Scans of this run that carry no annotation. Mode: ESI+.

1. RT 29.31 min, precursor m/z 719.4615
HIGH [> 25 %]: 191.142 192.146 719.460
MID [5–25 %]: 135.080 136.083 193.149
LOW [≤ 5 %]: 149.096 150.098 184.073 621.488

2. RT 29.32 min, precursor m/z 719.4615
HIGH [> 25 %]: 701.495 702.420
MID [5–25 %]: 437.374 463.335 500.455 621.370 645.309 646.369
LOW [≤ 5 %]: 578.525 664.302

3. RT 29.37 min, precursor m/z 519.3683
HIGH [> 25 %]: 362.186 418.249 474.312
LOW [≤ 5 %]: 128.953 156.968 270.237 320.822 367.654

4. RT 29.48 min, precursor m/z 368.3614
HIGH [> 25 %]: 336.291 350.295
MID [5–25 %]: 256.156 284.240 322.973 326.269 333.281 338.370 340.327 351.224

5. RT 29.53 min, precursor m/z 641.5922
HIGH [> 25 %]: 329.236 341.393 557.301 559.088 571.763 581.376 582.255 597.147 598.285 623.559

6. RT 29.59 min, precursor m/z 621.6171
HIGH [> 25 %]: 310.279 311.251 312.244
MID [5–25 %]: 294.293 536.461 603.544 604.520
LOW [≤ 5 %]: 184.000 276.330 341.353

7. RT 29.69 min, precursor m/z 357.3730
HIGH [> 25 %]: 255.251 269.034 339.163
MID [5–25 %]: 227.100 245.154 259.929 297.016 313.892 340.027 341.029

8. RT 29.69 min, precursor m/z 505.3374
HIGH [> 25 %]: 108.044 198.974
MID [5–25 %]: 106.857 128.953 164.929 220.956 275.756 404.204 412.042 465.232

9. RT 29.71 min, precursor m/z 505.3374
HIGH [> 25 %]: 487.379 488.467
MID [5–25 %]: 417.280 421.409 445.440 446.829 460.394 462.389 463.386 489.333

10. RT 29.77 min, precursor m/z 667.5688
HIGH [> 25 %]: 201.979 280.231 370.343 582.658 609.603 649.517
MID [5–25 %]: 155.003 172.088 185.216 296.215

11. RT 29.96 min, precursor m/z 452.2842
HIGH [> 25 %]: 407.215 434.483 435.314
MID [5–25 %]: 317.173 352.349 370.162 392.414 406.221 410.377 420.304

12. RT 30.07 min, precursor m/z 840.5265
HIGH [> 25 %]: 184.073 341.304
MID [5–25 %]: 119.085 207.997 310.309 681.505 699.518
LOW [≤ 5 %]: 294.316 583.432 779.484

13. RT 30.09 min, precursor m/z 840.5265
HIGH [> 25 %]: 822.528
MID [5–25 %]: 655.670 681.546 699.528 779.369 804.575
LOW [≤ 5 %]: 341.269 753.612 786.629 797.509

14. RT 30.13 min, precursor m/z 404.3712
HIGH [> 25 %]: 137.018 330.245
MID [5–25 %]: 329.242 404.374
LOW [≤ 5 %]: 128.953 138.021 140.106 234.918 369.311 387.323

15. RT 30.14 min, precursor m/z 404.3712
HIGH [> 25 %]: 330.206
MID [5–25 %]: 136.996 329.297 386.298 387.198
LOW [≤ 5 %]: 137.956 209.110 302.170 341.038 362.129

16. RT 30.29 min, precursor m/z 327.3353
HIGH [> 25 %]: 250.945
MID [5–25 %]: 174.910 239.171 267.070 281.305 309.255
LOW [≤ 5 %]: 125.128 225.145 295.238 310.305

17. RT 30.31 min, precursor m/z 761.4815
HIGH [> 25 %]: 219.093
MID [5–25 %]: 184.090 203.149 632.356 687.660 688.419 743.856 744.499
LOW [≤ 5 %]: 403.369 576.241

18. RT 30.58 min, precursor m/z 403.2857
HIGH [> 25 %]: 206.024 320.205 386.276 403.291
MID [5–25 %]: 170.062 366.290 384.313
LOW [≤ 5 %]: 198.185 264.283 385.316

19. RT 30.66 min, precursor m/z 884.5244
HIGH [> 25 %]: 184.073 341.304 797.505
LOW [≤ 5 %]: 185.077 186.017 465.231 513.232 600.223 605.391 699.517

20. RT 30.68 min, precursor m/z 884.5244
HIGH [> 25 %]: 797.533 866.518 884.525
MID [5–25 %]: 526.326 624.498 650.466 699.416 825.511 848.510 867.411

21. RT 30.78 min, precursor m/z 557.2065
HIGH [> 25 %]: 540.186
MID [5–25 %]: 183.116 339.976 493.464 539.524
LOW [≤ 5 %]: 494.454 522.610 523.565 538.492

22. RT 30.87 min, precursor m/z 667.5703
HIGH [> 25 %]: 188.113 272.228 278.294 280.304 296.299 354.300 370.392 582.054 609.488 649.424

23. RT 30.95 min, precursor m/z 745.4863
HIGH [> 25 %]: 219.079 727.410 728.380
MID [5–25 %]: 184.039 621.597 629.293 647.479 660.287 672.401 689.388

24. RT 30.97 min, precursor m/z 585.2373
HIGH [> 25 %]: 521.429 522.473 539.462 540.413 576.664
MID [5–25 %]: 294.238 312.184 341.239 567.352 568.306

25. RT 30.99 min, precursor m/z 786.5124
HIGH [> 25 %]: 562.477 645.618 743.589
MID [5–25 %]: 473.428 663.479 688.681 727.447 730.467 768.587 769.685

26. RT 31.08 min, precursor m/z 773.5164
HIGH [> 25 %]: 730.522 756.608
MID [5–25 %]: 549.349 632.657 650.500 755.685
LOW [≤ 5 %]: 342.354 548.532 675.558 729.530

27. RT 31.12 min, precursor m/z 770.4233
HIGH [> 25 %]: 727.374
MID [5–25 %]: 223.057 548.274 629.443 647.419
LOW [≤ 5 %]: 205.991 341.274 711.514 728.161 753.514

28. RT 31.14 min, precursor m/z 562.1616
HIGH [> 25 %]: 334.125 361.262 543.349 544.422 545.414
MID [5–25 %]: 194.071 477.063 502.253 517.354 518.243

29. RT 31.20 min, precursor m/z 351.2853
HIGH [> 25 %]: 333.251 334.270
MID [5–25 %]: 161.098 169.153 269.050 291.220 307.148 309.239 315.291 324.910

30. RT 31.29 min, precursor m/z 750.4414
HIGH [> 25 %]: 314.110 750.442
MID [5–25 %]: 184.073 219.173 370.172 532.277
LOW [≤ 5 %]: 152.006 185.093 241.156 588.337

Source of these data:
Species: Mus musculus
Mass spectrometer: LTQ Orbitrap Velos
Study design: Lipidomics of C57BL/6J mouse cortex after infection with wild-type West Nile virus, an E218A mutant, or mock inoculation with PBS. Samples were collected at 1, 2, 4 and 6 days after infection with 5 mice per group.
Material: brain cortex
Time: 4 days
Strain: C57BL/6J
Treatment: wild-type West Nile virus
Extract: MPLEx chloroform/methanol, lipid phase
Method: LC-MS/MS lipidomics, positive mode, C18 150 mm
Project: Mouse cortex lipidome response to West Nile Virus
